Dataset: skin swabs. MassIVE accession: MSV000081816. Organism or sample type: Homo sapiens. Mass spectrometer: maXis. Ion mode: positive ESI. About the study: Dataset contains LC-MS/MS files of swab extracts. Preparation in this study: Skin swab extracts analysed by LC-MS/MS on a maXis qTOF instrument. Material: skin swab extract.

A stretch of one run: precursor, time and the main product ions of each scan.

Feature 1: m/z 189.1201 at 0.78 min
Strong [> 20 %]: 189.1228 143.1177. Weak [≤ 20 %]: 171.1116 149.9369 144.9808 144.1278 141.9585 132.1030 131.9637 130.0486 120.0699 86.0990.

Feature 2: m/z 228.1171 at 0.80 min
Strong [> 20 %]: 228.1210. Weak [≤ 20 %]: 211.1121 208.0712 188.8768 186.9594 183.1121 183.0203 170.0121 169.0802 168.9429 164.1038 145.9336 141.9573 117.1431 116.0699 86.0972.

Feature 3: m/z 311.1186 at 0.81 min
Strong [> 20 %]: 311.1222 182.0815 165.0535. Weak [≤ 20 %]: 306.1252 294.0984 293.0419 292.1950 265.9901 248.0885 237.1567 219.1473 207.1205 205.0966 201.1454 177.0983 159.1151 139.0853 136.0824.

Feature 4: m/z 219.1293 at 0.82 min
Strong [> 20 %]: 201.1054 176.1183 175.1181 173.1034 167.0482 166.0813 154.9872 137.0842 130.0073. Weak [≤ 20 %]: 202.9696 200.9768 137.8969.

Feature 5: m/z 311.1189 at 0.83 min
Strong [> 20 %]: 311.1223 249.0943 182.0805 165.0554 136.0734. Weak [≤ 20 %]: 295.1024 294.0930 275.1061 264.1729 258.1272 238.1636 226.0177 220.9635 210.1547 202.0891 177.1010 166.0598 147.0460.

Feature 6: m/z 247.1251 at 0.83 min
Strong [> 20 %]: 247.1264 229.1177 212.0953 201.1233 187.1083 132.1028. Weak [≤ 20 %]: 228.1380 226.0115 213.0901 195.1080 185.1072 167.0848 136.9198.

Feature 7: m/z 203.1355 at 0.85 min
Strong [> 20 %]: 163.9387 157.1336 132.1021 123.0883. Weak [≤ 20 %]: 187.1270 174.1153 160.9635 145.9300 131.9706.

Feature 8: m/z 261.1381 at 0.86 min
Strong [> 20 %]: 261.1380 244.1373 243.1362 242.1510 197.1309. Weak [≤ 20 %]: 225.1245 219.9306 215.0237 207.1737 199.1293 180.9643 173.0620 150.1360 141.0715 133.1276 132.1072 95.0563.

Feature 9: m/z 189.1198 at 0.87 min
Strong [> 20 %]: 171.1169 143.1181 132.1043. Weak [≤ 20 %]: 184.1471 172.0366 86.0953.

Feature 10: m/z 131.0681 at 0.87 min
Strong [> 20 %]: 114.0595 113.9667 113.0591 86.0980.

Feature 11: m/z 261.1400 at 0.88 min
Strong [> 20 %]: 243.1321 197.1300 132.1020. Weak [≤ 20 %]: 244.1355 242.1468 213.0841 169.0220 167.0771 137.1198 84.0454.

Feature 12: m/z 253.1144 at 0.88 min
Strong [> 20 %]: 253.1177 207.1420. Weak [≤ 20 %]: 237.2175 223.0961 213.9164 207.1147 207.0710 177.0684 121.0825.

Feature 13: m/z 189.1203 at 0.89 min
Strong [> 20 %]: 189.1237 143.1196 132.1044. Weak [≤ 20 %]: 184.1456 172.0410 171.1176 156.0788 155.0677 143.9652 131.9597 125.9857 116.0749 113.9663 76.0423.

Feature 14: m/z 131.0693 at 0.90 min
Strong [> 20 %]: 131.0692 113.9632 113.0601. Weak [≤ 20 %]: 114.0618 86.0976.

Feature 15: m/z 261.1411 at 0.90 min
Strong [> 20 %]: 261.1380 244.1440 243.1348. Weak [≤ 20 %]: 217.0768 216.0314 209.0841 197.1310 193.9984 150.0632 132.1098 129.1016 86.0944.

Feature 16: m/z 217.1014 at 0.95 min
Strong [> 20 %]: 217.1025 175.9635. Weak [≤ 20 %]: 212.0191 181.2124 173.1304 171.0632 162.9641 156.0796 129.1018 113.9667.

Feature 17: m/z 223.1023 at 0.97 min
Strong [> 20 %]: 223.1051 166.0868 120.0788. Weak [≤ 20 %]: 182.9852 181.9577 177.1009 159.0477 141.9618 138.9935.

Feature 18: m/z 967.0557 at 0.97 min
Strong [> 20 %]: 923.0093 922.0066. Weak [≤ 20 %]: 930.3986 924.0245 921.8582 863.8746 789.9810 769.9771 677.9713 586.2514 566.9462 545.9753 535.2299 453.9409 413.9340 397.1820 328.9625 320.9330.

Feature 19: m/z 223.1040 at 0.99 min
Strong [> 20 %]: 223.1065 177.0954 166.0832 141.9601 141.9346 131.0551 121.0832 120.0795. Weak [≤ 20 %]: 201.9475 182.9874 182.9606 177.0783 166.1363 139.9664 97.9685.

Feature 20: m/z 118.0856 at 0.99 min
Strong [> 20 %]: 118.1323 118.0849.

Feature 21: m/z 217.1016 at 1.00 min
Strong [> 20 %]: 201.1484 199.0172 194.9847 178.0972 137.8819.

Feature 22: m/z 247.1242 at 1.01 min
Strong [> 20 %]: 247.1264 215.0272 201.1220 198.1330 132.0998 127.0827 119.0892 116.0750 88.0425.

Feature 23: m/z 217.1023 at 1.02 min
Strong [> 20 %]: 217.1033 124.0761 116.0677. Weak [≤ 20 %]: 121.0832 120.0797.

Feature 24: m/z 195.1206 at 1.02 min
Strong [> 20 %]: 195.1192 178.1390 134.0417 89.0499. Weak [≤ 20 %]: 177.0907 135.0456 120.0771.

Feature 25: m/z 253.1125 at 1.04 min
Strong [> 20 %]: 236.9937 214.2532 211.9423 207.1376 207.1046 207.0843 206.1395 166.0871 97.1049. Weak [≤ 20 %]: 193.9104 99.1156.

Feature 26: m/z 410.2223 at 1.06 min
Strong [> 20 %]: 228.1195 207.1409 206.1410 205.0977 188.0688 147.0741. Weak [≤ 20 %]: 358.0247 302.1461 280.1610 261.0538 259.0129 235.0925 231.0858 206.2012 206.1790 205.1621 186.1119 115.0395.

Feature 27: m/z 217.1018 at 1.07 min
Strong [> 20 %]: 217.1027 141.0168. Weak [≤ 20 %]: 201.1461 183.0961 182.1605 156.1016.

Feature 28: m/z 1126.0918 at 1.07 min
Strong [> 20 %]: 922.0089 206.1040 205.0956 188.0709. Weak [≤ 20 %]: 1080.7682 923.0214 871.9129 862.3583 819.7004 767.1195 676.0062 659.4240 589.5600 515.9750 510.1210 228.0889 206.1409 189.0712.

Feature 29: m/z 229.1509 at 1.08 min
Strong [> 20 %]: 229.1532 183.1153. Weak [≤ 20 %]: 212.9654 211.1115 207.0566 204.9680 184.1247 167.1094 161.0108 118.0784 117.0756 112.0861 85.0571.

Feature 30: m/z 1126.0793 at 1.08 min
Strong [> 20 %]: 922.0245 206.1005 205.0987 188.0718. Weak [≤ 20 %]: 950.5649 923.0214 813.5645 789.9902 711.5058 678.9644 512.9227 340.1537 339.9390 228.1254 207.0912 189.0751 188.1068 159.0922.

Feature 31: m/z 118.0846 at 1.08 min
Strong [> 20 %]: 118.0871. Weak [≤ 20 %]: 101.0569.

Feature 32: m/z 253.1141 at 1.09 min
Strong [> 20 %]: 234.9294 209.1003 207.1464 166.1558 166.0863 164.9600 131.0833. Weak [≤ 20 %]: 251.0229 235.1068 207.1107.

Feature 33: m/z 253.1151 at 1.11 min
Strong [> 20 %]: 253.1188 208.1184 193.9247 166.0838 99.1210. Weak [≤ 20 %]: 235.1060 230.1128 211.9128 207.2019 207.1160 193.0554 176.1277 167.0878 132.0799 113.1337.

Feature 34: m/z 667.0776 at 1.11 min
Strong [> 20 %]: 622.0294. Weak [≤ 20 %]: 623.0384 621.9659 539.9969 475.9857 463.1978 451.0160 364.0438 311.9489 275.0947 269.9401 268.9208 247.9359 228.9236 228.1227 227.9251 212.9167 171.1230.

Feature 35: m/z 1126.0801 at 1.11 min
Strong [> 20 %]: 921.9984 205.0968 188.0686. Weak [≤ 20 %]: 994.9134 832.0461 766.6988 718.9954 703.9584 697.8832 692.4651 677.9938 597.1447 565.9573 427.2019 319.9415 306.1413 206.1062 189.0673.

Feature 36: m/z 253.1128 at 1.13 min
Strong [> 20 %]: 219.2123 217.0939 208.1389 207.1155 167.0926 166.0864 120.0825. Weak [≤ 20 %]: 235.0976 213.9224 166.1586.

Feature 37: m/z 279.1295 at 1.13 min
Strong [> 20 %]: 236.1551 234.1345 229.9824 177.1035 170.0266 160.0417 149.0211 136.0754 129.0772 116.0888 116.0703. Weak [≤ 20 %]: 239.1701 181.9879 136.1437 117.8730.

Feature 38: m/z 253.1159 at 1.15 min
Strong [> 20 %]: 253.1191 237.2153 236.9315 236.1150 235.1078 212.1707 198.1187 166.0861. Weak [≤ 20 %]: 223.9756 209.1430 136.0771 132.0813 85.1114.

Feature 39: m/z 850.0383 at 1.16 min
Strong [> 20 %]: 820.2773 809.0049 807.9995 676.0241 563.9512 485.0886 358.2552 340.9211 229.1311 228.1252 205.0993. Weak [≤ 20 %]: 809.2474 467.1255 451.9542 418.9542 309.0123 256.1180 229.1570.

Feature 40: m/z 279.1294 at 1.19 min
Strong [> 20 %]: 262.1120 246.0767 234.1300 221.0938 158.0246 116.0698. Weak [≤ 20 %]: 261.0889 245.0901 233.0229 177.1062 175.0839 166.0830 149.0236 142.0490 132.1030 117.8719.

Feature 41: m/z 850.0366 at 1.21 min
Strong [> 20 %]: 850.0399 809.0042 807.9965 796.4325 694.0551 666.1469 533.6627 513.9800 471.9512 465.0677 409.1878 398.1662 301.1190 257.9510 253.1190 247.9428 247.8844 228.1189.

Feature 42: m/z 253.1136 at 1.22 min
Strong [> 20 %]: 253.1172 166.0854 120.0821. Weak [≤ 20 %]: 236.9560 236.0972 235.1119 217.0836 208.1134 207.2052 207.1426 207.1123 206.1361 188.1236 187.1088 170.0747 167.0885 166.1088 86.0951.

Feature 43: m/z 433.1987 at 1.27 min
Strong [> 20 %]: 228.1208 205.0987 188.0670. Weak [≤ 20 %]: 361.1499 358.0266 356.9811 344.1790 260.1663 229.2743 229.1251 228.0805 227.0798 211.1192 210.0461 206.1168 205.1765 199.0618.

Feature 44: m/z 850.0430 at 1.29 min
Strong [> 20 %]: 808.0001 188.0730. Weak [≤ 20 %]: 850.0516 813.0699 808.9939 771.2382 715.3246 555.1300 550.1425 549.9393 500.9938 423.0408 334.0506 256.1161 231.1675 229.0942 228.1170 206.1067.

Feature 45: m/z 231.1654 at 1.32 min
Strong [> 20 %]: 214.1562 213.1657 212.1085 186.1024 182.9821 172.0420 147.9503 132.1040 117.0727 116.0926 116.0660 86.0981.

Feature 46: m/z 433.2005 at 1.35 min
Strong [> 20 %]: 228.1190 205.1004 188.0687. Weak [≤ 20 %]: 431.2189 397.0700 366.7147 360.2088 296.1950 261.0472 229.1474 227.0738 210.0548 206.1015 206.0765 191.0841 189.0710 188.1101 159.1087.

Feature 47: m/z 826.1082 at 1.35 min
Strong [> 20 %]: 622.0352 205.1026 188.0720. Weak [≤ 20 %]: 710.2172 627.0840 625.0326 624.0222 623.0339 622.1085 558.0085 518.8771 505.6827 483.1707 431.1574 366.9735 227.9267 214.1194 209.1101.

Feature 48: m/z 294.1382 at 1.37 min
Strong [> 20 %]: 278.0776 277.1210 251.0981 244.1391 170.0652 166.0880 123.0509 86.1019. Weak [≤ 20 %]: 276.1362 275.2516 247.1250 200.0333 185.0626.

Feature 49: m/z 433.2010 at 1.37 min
Strong [> 20 %]: 228.1215 227.0847 205.0974 188.0735. Weak [≤ 20 %]: 389.0309 369.1142 356.1755 335.0972 320.1832 269.1488 254.1982 229.1191 228.0858 206.1060 206.0845 205.1349 202.1331 189.0723.

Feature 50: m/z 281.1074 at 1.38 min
Strong [> 20 %]: 281.1091 263.1225 246.0810 237.9005 235.1030 223.1052 218.1280 212.9532 188.1346 171.1494 166.0883 154.9174 153.1373. Weak [≤ 20 %]: 261.1185 202.1536.

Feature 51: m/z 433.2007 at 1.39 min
Strong [> 20 %]: 228.1214 227.0795 206.0979 205.0991 188.0722. Weak [≤ 20 %]: 397.1987 385.3223 319.9015 233.0627 229.1218 210.0509 206.1378 205.2187 189.0697 177.1261 159.0888 146.0606.

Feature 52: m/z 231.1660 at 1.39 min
Strong [> 20 %]: 193.9145 178.9784 132.0996.

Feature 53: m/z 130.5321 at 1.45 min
Strong [> 20 %]: 113.9656 95.0517 90.9030 84.0937.

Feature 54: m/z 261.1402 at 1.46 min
Strong [> 20 %]: 245.0993 244.1222 198.1128 132.1014 130.0495 86.0951. Weak [≤ 20 %]: 244.2937 228.1303 218.0232 160.0725 133.1042 129.9045.

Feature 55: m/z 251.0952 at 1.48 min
Strong [> 20 %]: 216.1526 206.1437 150.0575 144.0631. Weak [≤ 20 %]: 207.1467 128.0806.

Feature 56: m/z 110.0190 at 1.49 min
Strong [> 20 %]: 110.0190 98.5126.

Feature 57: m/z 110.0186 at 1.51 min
Strong [> 20 %]: 110.0204 95.8564. Weak [≤ 20 %]: 98.9732 96.0927.

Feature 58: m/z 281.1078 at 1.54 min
Strong [> 20 %]: 255.0457 246.0810 235.1150 234.1138 228.0715 200.0690 175.0972 166.0919 120.0803. Weak [≤ 20 %]: 238.0786 211.9351 115.0468.

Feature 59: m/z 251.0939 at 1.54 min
Strong [> 20 %]: 235.1001 206.1395 193.0611 139.0533.

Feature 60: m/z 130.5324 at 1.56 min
Strong [> 20 %]: 113.9627 111.0193 108.5161. Weak [≤ 20 %]: 92.3164.

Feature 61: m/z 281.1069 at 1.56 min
Strong [> 20 %]: 281.1104 265.1018 263.1006 246.1033 235.1049 234.1379 195.1326 177.1747 167.0900 166.0853 166.0608 154.0056 150.0313 149.0224 120.0791. Weak [≤ 20 %]: 246.0752 175.0888 91.0550.

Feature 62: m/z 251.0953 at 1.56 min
Strong [> 20 %]: 214.0823 206.1375 193.9374. Weak [≤ 20 %]: 207.0890 206.8347 206.0170 193.9837.

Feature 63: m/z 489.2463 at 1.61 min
Strong [> 20 %]: 261.1506 132.1027. Weak [≤ 20 %]: 474.2002 441.2672 404.8795 403.7928 366.9112 319.1483 286.1775 283.1098 267.9550 250.0354 170.0522.

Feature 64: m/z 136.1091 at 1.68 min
Strong [> 20 %]: 136.1105 119.0851 91.0546. Weak [≤ 20 %]: 120.0891.

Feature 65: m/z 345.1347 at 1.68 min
Strong [> 20 %]: 249.1221 208.0688 178.9996 175.1058 137.0767 136.0799. Weak [≤ 20 %]: 305.7108 302.2878 281.0211 228.1115.

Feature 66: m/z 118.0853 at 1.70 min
Strong [> 20 %]: 118.0881. Weak [≤ 20 %]: 91.0554.

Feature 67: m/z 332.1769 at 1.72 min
Strong [> 20 %]: 314.2323 296.1713 240.1932 215.1029 205.1203 203.1399 201.0830 200.9515 155.0838 149.0642 132.1098 129.0943. Weak [≤ 20 %]: 301.0879 290.0995 209.0953.

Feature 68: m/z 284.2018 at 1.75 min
Strong [> 20 %]: 284.2032 255.1336 243.2542 239.1514 229.2195 226.9938 148.1198. Weak [≤ 20 %]: 247.0968 244.9105 243.7863.

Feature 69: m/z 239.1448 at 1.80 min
Strong [> 20 %]: 210.0038 192.1328 160.9180 156.0820 133.0871 95.0864.

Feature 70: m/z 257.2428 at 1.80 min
Strong [> 20 %]: 239.1465 195.1062 161.0784 134.0913 133.0879 109.1007 89.0620. Weak [≤ 20 %]: 227.9788 175.9216 156.0797 87.8652.

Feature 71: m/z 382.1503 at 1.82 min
Strong [> 20 %]: 376.6944 376.1496 364.1472 363.3093 359.9942 336.0169 317.6724 316.1762 254.1188 253.1202 247.1460 236.0797 235.1064 217.0863 166.0858 159.1139 137.1104 86.0985.

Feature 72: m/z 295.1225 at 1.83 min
Strong [> 20 %]: 278.1014 166.0852 120.0806. Weak [≤ 20 %]: 293.1178 293.0948 249.1687 243.0499 233.1057 232.0955 221.1158 188.1331 171.0736 167.0898 164.0905 130.0484 121.0776 102.0563 91.0568.

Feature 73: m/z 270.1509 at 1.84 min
Strong [> 20 %]: 253.1289 207.1277 89.0739. Weak [≤ 20 %]: 254.7544 237.0906 235.1145 224.1009 219.1223 215.8226 201.1240 169.1116 166.0881 131.0668 103.0419.

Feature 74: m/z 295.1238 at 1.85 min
Strong [> 20 %]: 166.0866. Weak [≤ 20 %]: 293.1095 279.1114 278.1015 272.0878 249.1229 232.1044 188.0576 186.0978 184.0738 176.0724 167.0875 136.0802 131.0491 130.0518 129.1167 121.0888 120.0815.
